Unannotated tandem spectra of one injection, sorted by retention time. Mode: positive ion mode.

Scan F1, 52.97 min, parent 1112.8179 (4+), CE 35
Abundant [over 33%]: 1065.2151 1145.9021 1181.2297 1248.9423 1292.5879 1341.8744 1379.6390 1380.2841 1422.9928 1423.7141 | Less abundant [8 to 33%]: 571.5562 828.2386 833.5813 905.5374 977.7581 993.6146 1027.1840 1064.5094 1084.1200 1084.7954 1145.1169 1151.2021 1151.9575 1175.1375 1198.8293 1199.5134 1204.8256 1205.4834 1241.9954 1249.5653 1291.8502 | Low abundance [up to 8%]: 701.6427 992.9131 994.6211 1180.4904 1253.7808

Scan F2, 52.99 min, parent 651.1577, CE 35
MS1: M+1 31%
Abundant [over 33%]: 271.0993 519.1724 | Low abundance [up to 8%]: 433.1184 565.0815

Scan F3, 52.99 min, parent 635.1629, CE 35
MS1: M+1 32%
Abundant [over 33%]: 255.0798 503.1823 | Low abundance [up to 8%]: 417.1133 549.0563

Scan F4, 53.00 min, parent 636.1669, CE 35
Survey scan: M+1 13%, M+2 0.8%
Abundant [over 33%]: 255.0892 503.1530 | Less abundant [8 to 33%]: 256.1217 504.2261 | Low abundance [up to 8%]: 417.1470 549.1503

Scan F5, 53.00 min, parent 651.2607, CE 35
Abundant [over 33%]: 271.1172 519.1518 | Low abundance [up to 8%]: 433.1992 565.1982

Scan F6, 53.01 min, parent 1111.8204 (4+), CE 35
Abundant [over 33%]: 1064.2019 1144.9736 1180.4602 1198.4944 1248.3707 1291.6794 1341.0087 1378.8494 1422.3108 | Less abundant [8 to 33%]: 571.4476 832.9843 904.5760 905.6349 977.1399 992.6782 993.6716 1026.1261 1064.8994 1083.4191 1084.1710 1150.7096 1151.4241 1174.2725 1204.3639 1240.9739 1249.0325 1341.7333 1379.5725 | Low abundance [up to 8%]: 833.7793 1135.8076 1146.0016 1179.8242 1251.7871 1253.8628 1292.5154 1423.1381

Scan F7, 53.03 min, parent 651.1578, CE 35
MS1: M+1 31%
Abundant [over 33%]: 271.1177 519.1597 | Low abundance [up to 8%]: 433.0960 565.1076

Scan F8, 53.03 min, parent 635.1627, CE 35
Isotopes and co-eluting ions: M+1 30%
Abundant [over 33%]: 255.0960 503.1561 | Low abundance [up to 8%]: 256.1019 417.1040 504.2628 549.0678

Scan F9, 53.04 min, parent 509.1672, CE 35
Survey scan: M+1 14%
Abundant [over 33%]: 261.2888 343.1422 463.2395 473.3127 491.0819 | Less abundant [8 to 33%]: 166.9307 202.9567 255.0440 275.1604 277.1971 280.0012 342.2639 345.0810 356.1334 357.2330 368.3591 378.2302 393.3237 419.3880 437.4793 448.3138 449.3088 454.5545 455.2824 460.2637 464.0008 472.2568 475.1417 482.2749 500.3640 | Low abundance [up to 8%]: 441.2177

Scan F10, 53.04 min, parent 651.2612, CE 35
Abundant [over 33%]: 271.0969 519.1415 | Low abundance [up to 8%]: 433.1167 565.2081

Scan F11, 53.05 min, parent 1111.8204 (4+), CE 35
Abundant [over 33%]: 1064.2422 1144.9553 1180.8033 1198.4098 1204.3944 1248.4003 1291.5112 1341.1898 1379.0698 1422.3134 | Less abundant [8 to 33%]: 833.5325 992.5901 993.6836 1026.0349 1083.8342 1150.8157 1151.4319 1174.4799 1180.0665 1240.5703 1249.2341 1292.2280 1340.4645 1378.3994 1423.0734 | Low abundance [up to 8%]: 570.6530 828.1293 832.6079 903.4608 904.5699 905.5835 927.3909 976.6104 977.3030 1026.9304 1083.1412

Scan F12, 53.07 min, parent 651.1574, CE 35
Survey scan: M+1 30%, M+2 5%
Abundant [over 33%]: 271.1031 519.1242 | Low abundance [up to 8%]: 433.2004 565.1431

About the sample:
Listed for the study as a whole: Petroselinum crispum, blank sample
Acquired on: LTQ-FT (Thermo Fisher Scientific)
Run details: cultivar: Paramount; tissue: shoot; treatment: cultivation shelf grown, 15N labeled; organism: Petroselinum crispum
Data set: LC-MS analysis of parsley
